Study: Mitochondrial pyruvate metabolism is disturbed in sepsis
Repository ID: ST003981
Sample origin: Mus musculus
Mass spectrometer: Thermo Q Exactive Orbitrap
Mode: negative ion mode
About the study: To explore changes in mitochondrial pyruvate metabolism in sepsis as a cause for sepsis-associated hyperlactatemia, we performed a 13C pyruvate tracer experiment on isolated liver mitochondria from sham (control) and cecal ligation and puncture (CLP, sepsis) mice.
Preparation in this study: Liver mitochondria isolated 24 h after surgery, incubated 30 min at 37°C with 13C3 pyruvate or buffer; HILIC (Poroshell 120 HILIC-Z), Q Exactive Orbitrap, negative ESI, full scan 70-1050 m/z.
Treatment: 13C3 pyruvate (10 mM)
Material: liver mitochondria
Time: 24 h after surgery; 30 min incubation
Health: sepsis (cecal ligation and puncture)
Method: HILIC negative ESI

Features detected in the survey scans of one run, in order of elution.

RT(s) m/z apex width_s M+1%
186 151.026 8.4e5 34 -
190 212.075 1.5e7 10 -
194 208.060 8.9e5 13 -
198 141.017 9.7e6 6 -
198 116.928 7.1e6 11 -
198 236.971 7.0e6 6 -
198 115.921 3.6e6 80 -
198 208.059 1.1e6 23 -
201 236.971 6.5e6 4 -
203 141.017 9.0e6 5 -
205 236.971 6.4e6 5 -
205 79.957 1.1e6 22 -
206 208.070 7.2e5 12 -
207 212.075 1.5e7 5 -
207 208.060 7.0e5 4 -
210 141.017 8.8e6 6 -
211 212.075 1.5e7 5 -
211 116.928 6.2e6 9 -
215 155.002 3.0e6 106 -
215 119.035 2.1e6 57 -
215 116.928 6.6e6 4 -
217 161.045 5.4e6 31 -
217 212.075 1.5e7 3 -
217 141.017 9.2e6 8 -
217 236.971 6.1e6 5 -
218 208.070 6.4e5 15 -
219 236.971 6.4e6 6 -
219 156.012 2.0e6 180 -
219 208.059 8.7e5 15 -
221 116.928 6.9e6 6 -
221 220.959 7.0e5 164 -
222 119.035 1.8e6 4 -
224 212.075 1.5e7 6 -
227 155.002 2.9e6 4 -
227 116.928 6.5e6 7 -
227 115.921 3.0e6 10 -
227 119.035 1.8e6 5 -
229 212.075 1.4e7 3 -
229 119.035 1.9e6 3 -
231 208.069 6.0e5 18 -
232 234.975 1.5e7 16 -
232 116.928 6.5e6 5 -
232 155.002 3.3e6 6 -
232 119.035 2.2e6 2 -
232 94.030 1.6e6 183 -
232 127.001 1.2e6 110 -
234 79.957 9.5e5 10 -
235 116.929 6.8e6 2 -
235 115.921 3.1e6 41 -
235 155.002 2.8e6 4 -
235 119.035 1.8e6 7 -
236 208.060 7.9e5 25 -
238 141.017 9.9e6 16 -
238 236.971 6.0e6 8 -
239 116.928 6.6e6 8 -
240 117.929 8.4e5 172 -
241 208.059 9.9e5 10 -
243 317.975 1.6e6 172 -
243 211.064 4.9e5 5 -
244 208.069 9.6e5 9 -
245 316.977 9.8e5 163 -
245 174.954 4.9e5 164 -
246 210.060 7.7e6 86 -
246 116.928 7.1e6 48 -
246 119.035 2.1e6 47 -
248 235.973 1.6e7 4 -
248 141.017 9.9e6 12 -
248 161.045 4.8e6 18 -
248 155.002 3.1e6 50 3
249 211.063 6.5e5 6 -
253 235.973 1.5e7 3 -
254 79.956 5.1e5 4 -
255 235.973 1.4e7 4 -
255 79.957 3.0e6 4 -
255 211.063 9.5e5 7 -
257 307.989 4.7e6 9 -
259 307.989 5.4e6 3 -
261 211.063 1.1e6 4 -
261 234.975 1.3e7 9 -
261 79.957 4.3e6 7 -
261 476.145 4.8e5 21 24
264 235.973 1.3e7 6 -
264 79.957 4.5e6 4 -
264 307.989 6.6e6 5 -
264 211.063 1.3e6 3 -
265 267.072 2.1e6 66 12
268 96.009 4.9e5 315 -
269 290.067 4.3e6 26 -
270 235.973 1.2e7 13 -
270 211.063 1.3e6 8 -
271 234.975 1.1e7 6 -
271 141.019 6.6e5 36 -
272 161.045 5.6e6 25 -
274 79.957 5.1e6 9 -
275 211.063 1.5e6 7 -
276 234.975 1.1e7 2 -
277 79.957 5.4e6 5 -
278 307.989 8.3e6 15 -
279 234.975 1.1e7 3 -
280 236.970 4.5e6 12 -
